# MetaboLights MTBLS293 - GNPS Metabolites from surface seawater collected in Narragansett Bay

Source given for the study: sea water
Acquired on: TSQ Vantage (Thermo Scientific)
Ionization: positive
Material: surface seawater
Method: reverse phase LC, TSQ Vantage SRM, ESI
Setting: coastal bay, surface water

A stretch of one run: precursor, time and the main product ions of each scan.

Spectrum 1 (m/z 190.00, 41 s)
DOMINANT, 33-100%:
148.879 172.979 171.942
INTERMEDIATE, 8-33%:
148.042 171.099 178.136 144.959
MINOR, 0-8%:
133.091 130.896 87.975 157.115 111.076 175.953 156.124 161.959 157.920 175.067 143.026 146.029 131.880 167.028 90.042 160.798

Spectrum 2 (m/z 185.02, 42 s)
DOMINANT, 33-100%:
143.953 167.077 140.941
INTERMEDIATE, 8-33%:
168.208
MINOR, 0-8%:
112.937 164.180 152.922 142.854 157.172 124.945 123.059 128.021 111.018 185.017 142.155 94.859 104.900 166.059 126.026 111.922 121.074 97.866

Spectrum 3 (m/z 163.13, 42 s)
DOMINANT, 33-100%:
120.959 106.979 121.866
INTERMEDIATE, 8-33%:
145.084 90.974 72.944 88.911 146.069 119.929
MINOR, 0-8%:
116.946 87.974 59.889 54.930 135.116 117.922 138.947 134.126 143.085 108.872 59.000 130.135 136.055 81.107 101.025

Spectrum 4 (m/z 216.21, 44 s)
DOMINANT, 33-100%:
174.919 199.048
INTERMEDIATE, 8-33%:
198.107 170.114
MINOR, 0-8%:
156.909 149.048 110.118 160.054 128.975 181.074 121.010 156.114 144.142 161.953 173.979 114.030 134.029 125.108 173.161

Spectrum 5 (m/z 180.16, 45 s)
DOMINANT, 33-100%:
139.050 162.150 152.073 159.190 138.004 163.065
INTERMEDIATE, 8-33%:
135.045 159.983 147.913 137.105 121.061 165.123 153.108 121.868 136.117 88.063 123.959 156.932 125.867
MINOR, 0-8%:
99.120 109.942 97.871 134.046 119.917

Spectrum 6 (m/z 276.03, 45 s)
DOMINANT, 33-100%:
234.953
INTERMEDIATE, 8-33%:
259.047 197.147 211.117 230.090
MINOR, 0-8%:
205.165 252.963 258.292 257.785 212.008 240.825 151.038 231.997 230.968 206.195 261.028

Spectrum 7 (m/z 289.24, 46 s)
DOMINANT, 33-100%:
247.876 271.207
INTERMEDIATE, 8-33%:
243.007 229.067 145.125 220.842
MINOR, 0-8%:
252.884 159.052 156.813 194.961 185.112 190.127 236.962 225.209 242.284 247.113 245.250

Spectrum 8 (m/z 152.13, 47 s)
DOMINANT, 33-100%:
135.061 133.940 125.082 107.906 110.987
INTERMEDIATE, 8-33%:
130.846 123.954 109.048 89.997 109.928 112.133 106.912 96.072 57.005
MINOR, 0-8%:
78.895 94.083 85.110 95.030 116.040 123.125 106.057 89.112 81.969 56.043

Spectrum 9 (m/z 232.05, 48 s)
DOMINANT, 33-100%:
174.137 215.242 191.210 213.909
INTERMEDIATE, 8-33%:
208.852 107.117 185.822 188.117 219.936 197.066 160.868 189.147 151.123 128.985 172.036 176.118 174.943 192.131 134.962 221.997
MINOR, 0-8%:
190.041 196.128 203.780 143.054 162.115 173.167 131.083 86.000

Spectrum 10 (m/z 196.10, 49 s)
DOMINANT, 33-100%:
154.850
INTERMEDIATE, 8-33%:
178.084 160.868 174.947 149.924 178.864
MINOR, 0-8%:
154.018 133.125 94.945 114.070 149.166 83.937 173.039 160.046 184.092 167.133 66.940 81.101 97.956 135.011 177.142 167.792 139.010 105.118 123.972

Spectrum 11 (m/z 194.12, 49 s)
DOMINANT, 33-100%:
152.896
INTERMEDIATE, 8-33%:
134.935 166.005
MINOR, 0-8%:
151.944 170.820 175.956 176.979 148.968 137.977 158.893 57.931 178.856 148.191 137.165 134.057 132.111

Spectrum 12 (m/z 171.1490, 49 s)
DOMINANT, 33-100%:
125.871 154.963
INTERMEDIATE, 8-33%:
115.978 89.972 88.910 153.898 130.876 145.081
MINOR, 0-8%:
71.879 143.974 110.967 129.993 128.107 128.972 101.964 83.066 112.055 141.928 84.029 59.911

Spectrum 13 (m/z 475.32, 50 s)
DOMINANT, 33-100%:
457.097 402.912 317.253 384.896
INTERMEDIATE, 8-33%:
397.146 434.005 363.000 334.934 447.783 449.364
MINOR, 0-8%:
431.750

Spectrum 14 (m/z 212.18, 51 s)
DOMINANT, 33-100%:
170.032
INTERMEDIATE, 8-33%:
194.010 152.024
MINOR, 0-8%:
170.952 195.125 152.953 176.040 167.140 168.130 94.070 140.040

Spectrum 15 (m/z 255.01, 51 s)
DOMINANT, 33-100%:
237.023 87.877
INTERMEDIATE, 8-33%:
219.251 195.134 205.187 236.097 199.098 213.220 214.106 130.060 164.994 211.810 172.894 123.011 113.023 211.004 176.996
MINOR, 0-8%:
217.042 209.265 203.111 135.017 97.034 132.990 221.116 142.910 156.168 222.959 252.112 172.115 198.080 178.834 155.117 180.964 163.167

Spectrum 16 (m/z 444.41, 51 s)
DOMINANT, 33-100%:
427.066 425.954 317.271 408.504
INTERMEDIATE, 8-33%:
399.030 416.376 403.199 390.443 216.882 284.956 297.774 412.968
MINOR, 0-8%:
398.041 291.130 247.250

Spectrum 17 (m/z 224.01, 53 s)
DOMINANT, 33-100%:
182.835 177.949 176.998
INTERMEDIATE, 8-33%:
207.082 164.842
MINOR, 0-8%:
93.020 151.887 149.097 154.867 208.202 204.844 179.943 206.119 193.000 196.012 110.997 121.104 180.900 170.987 142.096 167.162 166.173 209.051 163.113 187.032 98.952 195.231 201.031 179.216 168.097

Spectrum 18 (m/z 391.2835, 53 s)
DOMINANT, 33-100%:
149.913 149.030 280.836 167.976 151.009 168.875
INTERMEDIATE, 8-33%:
166.971 351.742 347.396 375.692 300.797 279.895 346.833
MINOR, 0-8%:
189.021 376.416 374.839 285.164 320.709 378.111 261.867 315.000

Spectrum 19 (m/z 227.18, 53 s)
DOMINANT, 33-100%:
209.042
INTERMEDIATE, 8-33%:
154.883 185.940 191.151
MINOR, 0-8%:
199.048 109.115 177.145 184.840 97.022 169.082 210.004 194.979 117.060 144.133 81.019 135.017 158.923 168.029 85.922 184.116 151.062 99.001 197.946 113.087 145.118 180.987 203.985

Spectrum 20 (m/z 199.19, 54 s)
DOMINANT, 33-100%:
157.918
INTERMEDIATE, 8-33%:
181.092 96.962
MINOR, 0-8%:
84.071 97.881 111.025 163.211 153.024 82.968 122.063 80.901 182.164 139.075 70.030 149.060 82.057 142.989 93.938 70.948 156.964 107.112 135.028 85.969 128.987 109.980 171.132 124.082 107.978 164.092 72.005 101.042 167.151 87.082 95.006 92.875 136.161

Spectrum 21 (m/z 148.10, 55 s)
DOMINANT, 33-100%:
129.892
INTERMEDIATE, 8-33%:
102.041 120.077 130.946 112.154 135.862
MINOR, 0-8%:
103.053 114.971 103.873 88.028 85.917 60.083

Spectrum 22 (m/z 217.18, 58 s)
DOMINANT, 33-100%:
154.971 199.191 173.122 175.184
INTERMEDIATE, 8-33%:
126.969 110.980 170.901 72.927 145.070 175.940 185.166 188.926 200.128 130.151 181.092
MINOR, 0-8%:
176.904 143.011 129.005 189.915 192.861 201.988 161.090 89.993 89.114 140.944 95.117 133.129

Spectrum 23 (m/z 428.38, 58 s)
DOMINANT, 33-100%:
269.928 269.071 288.080 287.037 352.060
INTERMEDIATE, 8-33%:
383.283 128.957 369.202 383.914
MINOR, 0-8%:
129.836 190.029 373.279 339.107 410.877 323.033 251.115 314.906 134.167

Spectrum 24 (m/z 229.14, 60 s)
DOMINANT, 33-100%:
211.023 146.948
INTERMEDIATE, 8-33%:
128.948 187.817 141.010
MINOR, 0-8%:
193.234 187.034 182.957 201.180 83.018 179.141 173.035 150.864 111.035 143.006 81.001 185.043 153.182 130.020 121.080 109.076 196.154 135.085 122.973 137.111

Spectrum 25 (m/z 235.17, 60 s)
DOMINANT, 33-100%:
179.003 193.929
INTERMEDIATE, 8-33%:
217.069 192.831
MINOR, 0-8%:
122.955 207.172 188.994 163.079 174.917 154.987 158.957 212.016 191.025 190.077 217.997 229.833 219.193 161.049 76.909 149.049 210.938 145.001

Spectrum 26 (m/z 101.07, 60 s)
DOMINANT, 33-100%:
59.920
INTERMEDIATE, 8-33%:
58.985 73.910 84.121
MINOR, 0-8%:
57.963 55.973 86.122

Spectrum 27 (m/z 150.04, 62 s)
DOMINANT, 33-100%:
138.170 131.923 105.849
MINOR, 0-8%:
121.975 87.905 109.045 133.064 123.034 115.934 104.964 103.927 70.028

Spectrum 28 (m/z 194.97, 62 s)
DOMINANT, 33-100%:
153.894
INTERMEDIATE, 8-33%:
135.004 177.120 132.983
MINOR, 0-8%:
137.963 165.918 88.911 163.130 167.060 152.873 58.041 150.908 168.017 128.097 159.143 139.021 136.121 160.173 178.169 176.105 179.130

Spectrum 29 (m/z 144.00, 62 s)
DOMINANT, 33-100%:
127.024 125.959 97.967
INTERMEDIATE, 8-33%:
58.888 87.913 116.083 84.972 99.882 101.080 98.898 103.060 102.020 83.006 125.103
MINOR, 0-8%:
56.969 74.056 87.057 110.841 70.915 83.910 71.952 88.980 112.065 122.954 114.131 127.876 75.955

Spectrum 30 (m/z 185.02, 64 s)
DOMINANT, 33-100%:
143.880 166.977 140.962
INTERMEDIATE, 8-33%:
139.092 168.115 164.084
MINOR, 0-8%:
149.059 172.985 142.914 166.045 140.059 59.025 129.073 173.812 111.099 97.021 121.048 98.962 98.100 157.204 150.056 112.955 142.106 115.092 102.963 124.158 152.944 94.997 84.912 147.038 109.035 60.000

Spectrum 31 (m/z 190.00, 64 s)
DOMINANT, 33-100%:
148.915 180.955
INTERMEDIATE, 8-33%:
171.980 148.046 146.059 158.006 168.885 143.962 173.107
MINOR, 0-8%:
167.029 144.987 112.060 118.905 143.081 147.085 138.866 157.112 131.024 132.828 162.912 166.042 71.044 90.034 134.123 127.953 187.873

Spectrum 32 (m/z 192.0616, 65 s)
DOMINANT, 33-100%:
150.867 173.879 149.855 118.907
INTERMEDIATE, 8-33%:
163.978 171.024 145.918 156.091 84.892
MINOR, 0-8%:
148.871 175.110 144.924 182.121 147.940 136.181 164.959 179.856 167.903 125.048 132.842 95.863 162.957

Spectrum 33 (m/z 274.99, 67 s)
DOMINANT, 33-100%:
233.864 232.933
INTERMEDIATE, 8-33%:
254.047 229.042 257.045 230.955 261.018 195.980 250.836 244.875
MINOR, 0-8%:
215.028 264.973 170.005 247.045 248.812 203.952 238.952 202.889 134.832 197.240 261.895 238.002 252.783 108.918 230.156

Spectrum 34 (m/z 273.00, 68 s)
DOMINANT, 33-100%:
231.896
INTERMEDIATE, 8-33%:
230.905 254.905 249.799 228.983 227.068
MINOR, 0-8%:
252.255 245.056 261.722 262.824 263.752 268.277 190.088 248.774 199.066 252.993 217.061 192.814 236.232 215.089 269.898 201.142 113.976 185.149 214.133 181.204 206.052 230.120

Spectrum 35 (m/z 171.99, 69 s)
DOMINANT, 33-100%:
88.965 130.826
INTERMEDIATE, 8-33%:
150.999
MINOR, 0-8%:
120.897 129.989 90.040 117.017 128.876 155.040 153.998 160.848 160.037 115.971 136.017 87.968 114.045

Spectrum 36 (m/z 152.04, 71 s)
DOMINANT, 33-100%:
110.893
INTERMEDIATE, 8-33%:
109.889
MINOR, 0-8%:
128.851 127.920 107.869

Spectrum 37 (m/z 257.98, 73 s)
DOMINANT, 33-100%:
239.891 216.930
INTERMEDIATE, 8-33%:
236.938 239.020 245.749 211.969 198.896 216.091 214.963 248.899
MINOR, 0-8%:
234.825 234.215 197.035 211.145 251.137 249.845 201.166 237.890 213.081 186.009 198.071 221.189 202.152 246.280 241.046 230.883 247.848 230.034 147.117 245.165 167.111 145.015 243.945 175.987 185.123 247.031

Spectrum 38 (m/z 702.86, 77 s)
DOMINANT, 33-100%:
566.705 430.796 634.630
INTERMEDIATE, 8-33%:
498.675
MINOR, 0-8%:
362.807 226.875

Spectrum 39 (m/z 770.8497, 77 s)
DOMINANT, 33-100%:
634.660 702.612 566.694
INTERMEDIATE, 8-33%:
498.747 430.760
MINOR, 0-8%:
362.689 633.942

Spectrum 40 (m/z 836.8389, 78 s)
DOMINANT, 33-100%:
702.625 770.486
INTERMEDIATE, 8-33%:
566.669 634.685 430.906
MINOR, 0-8%:
498.680 362.806
